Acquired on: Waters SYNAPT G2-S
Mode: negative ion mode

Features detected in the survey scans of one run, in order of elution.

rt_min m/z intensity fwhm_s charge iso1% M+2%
5.76 452.914 3.1e2 63 - - -
5.82 493.161 7.6e2 33 - - -
5.82 397.855 3.3e2 20 - - -
5.90 429.132 1.1e3 28 - - -
5.90 215.037 7.5e2 25 - - -
5.90 391.155 7.4e2 25 - - -
5.90 389.145 4.6e2 33 - - -
5.90 428.193 3.9e2 32 - - -
5.90 479.148 3.6e2 17 - - -
5.96 445.165 6.2e2 13 - - -
5.96 458.182 6.0e2 33 - - -
5.96 449.231 5.3e2 28 - - -
6.04 733.232 7.7e2 29 - - -
6.04 348.145 6.5e2 21 - - -
6.09 361.146 1.3e3 24 - - -
6.09 277.142 1.2e3 32 - - -
6.09 185.118 1.1e3 25 - - -
6.09 457.162 1.0e3 29 - - -
6.09 545.152 7.4e2 28 - - -
6.09 375.197 4.9e2 49 - - -
6.09 473.177 4.3e2 41 - - -
6.18 553.218 1.2e3 25 - - -
6.18 320.149 8.7e2 17 - - -
6.18 285.168 7.4e2 86 - - -
6.18 533.194 6.8e2 15 - - -
6.23 131.035 1.3e3 37 - - -
6.23 459.180 1.2e3 34 - - -
6.23 515.204 6.2e2 29 - - -
6.23 541.221 4.3e2 45 - - -
6.29 513.224 8.5e2 71 - - -
6.29 687.383 7.9e2 44 - - -
6.29 523.173 6.4e2 25 - - -
6.37 471.214 1.1e3 57 - - -
6.37 545.252 8.4e2 34 - - -
6.37 473.198 8.3e2 45 - - -
6.37 485.265 7.3e2 62 - - -
6.37 157.014 6.9e2 29 - - -
6.37 433.238 6.0e2 49 - - -
6.43 499.208 1.3e3 41 - - -
6.43 193.088 1.2e3 25 - - -
